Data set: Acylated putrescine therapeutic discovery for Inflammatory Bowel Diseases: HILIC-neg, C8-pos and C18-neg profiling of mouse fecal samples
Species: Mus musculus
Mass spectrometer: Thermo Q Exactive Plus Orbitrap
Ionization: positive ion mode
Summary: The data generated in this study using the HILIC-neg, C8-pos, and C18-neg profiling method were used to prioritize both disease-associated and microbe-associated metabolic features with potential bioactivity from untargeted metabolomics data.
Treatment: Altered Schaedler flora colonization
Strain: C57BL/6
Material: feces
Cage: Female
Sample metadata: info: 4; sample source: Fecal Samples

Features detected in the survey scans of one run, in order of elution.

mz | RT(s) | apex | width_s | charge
501.355 | 293 | 3.9e5 | 11 | -
314.342 | 293 | 1.1e6 | 4 | 1
607.422 | 293 | 2.7e5 | 5 | 1
695.472 | 294 | 2.2e5 | 6 | 1
702.537 | 294 | 2.0e5 | 10 | 1
408.345 | 294 | 9.1e5 | 6 | 1
457.329 | 294 | 8.4e5 | 6 | 1
350.304 | 294 | 3.0e5 | 4 | 1
585.409 | 294 | 2.8e5 | 6 | 1
285.221 | 294 | 2.7e5 | 5 | 1
328.321 | 294 | 2.6e5 | 4 | 1
696.502 | 294 | 2.2e5 | 5 | 2
386.362 | 295 | 6.9e5 | 8 | -
614.484 | 295 | 4.4e5 | 14 | 1
658.510 | 295 | 3.1e5 | 12 | -
571.461 | 295 | 2.7e5 | 13 | 1
417.337 | 295 | 2.1e5 | 8 | -
302.245 | 295 | 2.0e5 | 5 | -
552.333 | 295 | 2.7e5 | 4 | -
570.458 | 295 | 6.7e5 | 13 | -
280.264 | 295 | 6.2e5 | 7 | -
674.487 | 295 | 2.5e5 | 5 | 2
369.384 | 296 | 2.5e5 | 3 | 1
652.474 | 296 | 2.4e5 | 6 | -
425.287 | 296 | 2.2e5 | 6 | -
585.910 | 296 | 1.9e5 | 6 | -
461.359 | 296 | 2.2e5 | 6 | -
526.432 | 296 | 1.1e6 | 14 | 1
355.224 | 296 | 2.2e5 | 4 | -
403.305 | 297 | 3.5e5 | 5 | -
718.984 | 297 | 4.8e5 | 5 | 2
404.266 | 297 | 3.1e5 | 7 | -
395.237 | 297 | 2.2e5 | 7 | -
334.295 | 297 | 8.5e5 | 4 | -
694.531 | 297 | 2.1e5 | 3 | -
374.363 | 298 | 4.6e5 | 4 | 1
392.314 | 298 | 3.9e5 | 8 | 1
225.221 | 298 | 2.1e5 | 4 | -
740.996 | 298 | 5.7e5 | 4 | 2
483.409 | 298 | 5.1e5 | 13 | -
359.316 | 298 | 3.4e5 | 193 | -
710.496 | 298 | 2.4e5 | 6 | -
387.366 | 298 | 2.1e5 | 7 | -
281.247 | 298 | 9.7e5 | 3 | 1
775.601 | 298 | 7.3e5 | 3 | 1
507.225 | 298 | 4.5e5 | 5 | 1
509.271 | 298 | 3.7e5 | 4 | -
701.514 | 298 | 3.5e5 | 2 | 1
696.559 | 298 | 3.0e5 | 2 | 1
426.338 | 298 | 2.1e5 | 5 | -
397.311 | 298 | 9.8e5 | 4 | -
731.543 | 298 | 9.1e5 | 3 | 1
738.533 | 298 | 7.9e5 | 3 | -
439.237 | 298 | 7.2e5 | 4 | -
445.253 | 298 | 6.2e5 | 4 | 1
748.590 | 298 | 5.2e5 | 3 | 1
265.253 | 298 | 4.3e5 | 4 | -
693.528 | 298 | 3.5e5 | 3 | -
420.277 | 298 | 3.5e5 | 4 | -
645.461 | 298 | 2.6e5 | 2 | -
425.266 | 298 | 2.6e5 | 4 | 1
412.390 | 298 | 2.4e5 | 3 | -
575.212 | 298 | 2.2e5 | 4 | -
774.604 | 298 | 2.0e5 | 3 | -
568.367 | 298 | 2.0e5 | 5 | 1
421.273 | 299 | 9.8e5 | 5 | 1
504.316 | 299 | 5.1e5 | 3 | 1
666.973 | 299 | 4.8e5 | 6 | 2
453.253 | 299 | 4.0e5 | 4 | 1
733.578 | 299 | 3.9e5 | 3 | -
381.281 | 299 | 2.7e5 | 4 | -
416.318 | 299 | 2.6e5 | 4 | 1
521.240 | 299 | 2.6e5 | 4 | 1
462.244 | 299 | 2.2e5 | 3 | -
741.999 | 299 | 2.1e5 | 5 | -
465.001 | 299 | 2.0e5 | 4 | 3
644.458 | 299 | 7.2e5 | 6 | 2
622.445 | 299 | 9.2e5 | 6 | 2
600.432 | 299 | 6.5e5 | 7 | 2
666.471 | 299 | 5.6e5 | 6 | -
379.284 | 299 | 5.5e5 | 3 | 1
411.327 | 299 | 4.8e5 | 5 | -
755.503 | 299 | 2.4e5 | 3 | -
430.333 | 299 | 2.1e5 | 4 | -
688.484 | 300 | 3.7e5 | 6 | 2
333.300 | 300 | 3.6e5 | 13 | -
287.237 | 300 | 1.9e5 | 3 | -
350.326 | 300 | 6.7e5 | 11 | 1
396.311 | 300 | 3.7e5 | 3 | -
462.298 | 300 | 3.0e5 | 4 | 1
377.325 | 300 | 5.0e5 | 11 | 1
289.274 | 300 | 4.1e5 | 7 | 1
417.278 | 300 | 3.9e5 | 8 | -
578.419 | 300 | 3.5e5 | 7 | 2
556.406 | 300 | 3.1e5 | 8 | 2
419.236 | 300 | 2.6e5 | 8 | 1
623.448 | 301 | 2.3e5 | 6 | 2
763.010 | 302 | 2.2e5 | 3 | 2
437.362 | 302 | 4.0e5 | 5 | 1
346.278 | 302 | 5.3e5 | 10 | -
368.259 | 302 | 4.4e5 | 10 | 1
322.272 | 302 | 4.0e5 | 4 | 1
545.341 | 302 | 3.0e5 | 4 | -
459.344 | 302 | 5.6e5 | 4 | 1
365.267 | 303 | 2.4e5 | 3 | -
636.442 | 303 | 2.1e5 | 7 | 1
544.338 | 303 | 1.1e6 | 4 | -
371.101 | 303 | 3.3e5 | 7 | 1
480.309 | 304 | 6.5e5 | 5 | 1
391.183 | 304 | 2.0e5 | 4 | -
317.179 | 304 | 7.6e5 | 4 | 1
328.267 | 304 | 7.3e5 | 13 | -
301.214 | 304 | 7.0e5 | 3 | 1
323.196 | 304 | 6.5e5 | 4 | -
470.350 | 304 | 3.9e5 | 5 | -
320.259 | 304 | 2.4e5 | 4 | 1
453.154 | 304 | 2.4e5 | 4 | 1
385.166 | 305 | 4.1e5 | 5 | 1
379.320 | 305 | 1.9e5 | 3 | -
703.509 | 305 | 3.0e5 | 5 | 2
279.232 | 305 | 2.5e5 | 6 | -
257.261 | 305 | 2.3e5 | 5 | -
511.520 | 305 | 9.8e5 | 4 | 1
287.306 | 305 | 5.5e5 | 6 | 1
238.067 | 305 | 4.0e5 | 10 | -
294.219 | 305 | 3.2e5 | 5 | 1
659.482 | 305 | 2.0e5 | 4 | 2
533.502 | 305 | 8.6e5 | 3 | 1
614.429 | 305 | 2.3e5 | 6 | 2
428.374 | 306 | 6.9e5 | 4 | 1
391.321 | 306 | 4.7e5 | 9 | 1
252.046 | 306 | 3.0e5 | 9 | 1
354.337 | 306 | 5.8e5 | 6 | 1
748.005 | 306 | 3.4e5 | 5 | 2
237.075 | 306 | 9.6e5 | 10 | 1
449.154 | 306 | 4.7e5 | 10 | 1
413.303 | 306 | 2.4e5 | 7 | -
681.495 | 306 | 2.1e5 | 6 | -
608.523 | 308 | 7.0e5 | 4 | 1
427.304 | 308 | 3.8e5 | 4 | 1
270.279 | 309 | 9.2e5 | 5 | 1
372.348 | 309 | 4.7e5 | 7 | 1
770.018 | 309 | 3.3e5 | 5 | 1
600.325 | 309 | 2.6e5 | 3 | -
717.505 | 309 | 3.0e5 | 4 | -
449.303 | 309 | 2.2e5 | 3 | -
514.016 | 309 | 2.6e5 | 4 | 3
484.348 | 309 | 2.2e5 | 6 | 3
594.309 | 309 | 2.1e5 | 3 | -
469.673 | 309 | 1.9e5 | 3 | -
315.232 | 310 | 1.9e5 | 3 | 1
770.520 | 310 | 2.9e5 | 5 | -
466.389 | 310 | 2.7e5 | 4 | -
673.479 | 310 | 5.0e5 | 6 | 2
695.994 | 310 | 4.3e5 | 4 | -
499.024 | 310 | 2.5e5 | 1 | -
349.238 | 310 | 2.3e5 | 6 | -
651.466 | 310 | 6.6e5 | 6 | 2
403.282 | 310 | 4.0e5 | 2 | -
485.271 | 311 | 4.7e5 | 2 | -
393.278 | 311 | 3.0e5 | 2 | -
480.317 | 311 | 8.6e5 | 2 | -
407.316 | 311 | 4.4e5 | 4 | -
397.273 | 311 | 3.9e5 | 5 | 1
497.239 | 311 | 3.9e5 | 2 | -
379.262 | 311 | 1.1e6 | 2 | 1
709.540 | 311 | 9.9e5 | 2 | 1
431.352 | 311 | 6.0e5 | 5 | -
629.453 | 311 | 5.3e5 | 5 | 2
695.492 | 311 | 4.6e5 | 5 | -
401.342 | 311 | 4.2e5 | 2 | -
607.440 | 311 | 2.7e5 | 3 | 2
479.318 | 311 | 2.3e5 | 2 | -
585.426 | 311 | 2.2e5 | 4 | -
421.253 | 312 | 1.1e6 | 3 | 1
728.603 | 312 | 7.9e5 | 3 | -
332.307 | 312 | 6.1e5 | 1 | -
297.279 | 312 | 4.2e5 | 3 | -
452.373 | 312 | 4.1e5 | 3 | -
460.280 | 312 | 2.2e5 | 1 | -
387.326 | 312 | 1.0e6 | 3 | -
482.361 | 312 | 8.7e5 | 3 | -
483.224 | 312 | 6.3e5 | 2 | 1
726.604 | 312 | 4.7e5 | 2 | -
430.255 | 312 | 3.3e5 | 1 | -
670.551 | 312 | 2.8e5 | 1 | -
371.295 | 313 | 5.5e5 | 2 | -
1029.793 | 313 | 5.0e5 | 1 | -
487.306 | 313 | 3.9e5 | 2 | -
689.583 | 314 | 1.1e6 | 6 | -
357.280 | 314 | 1.2e6 | 12 | -
685.029 | 314 | 1.1e6 | 2 | -
637.306 | 315 | 1.1e6 | 4 | -
707.503 | 316 | 1.1e6 | 6 | -
356.275 | 316 | 1.1e6 | 7 | -
747.520 | 316 | 1.0e6 | 3 | -
1043.790 | 317 | 9.4e5 | 7 | -
371.239 | 317 | 8.0e5 | 2 | -
760.533 | 317 | 7.4e5 | 7 | -
669.548 | 317 | 1.1e6 | 7 | -
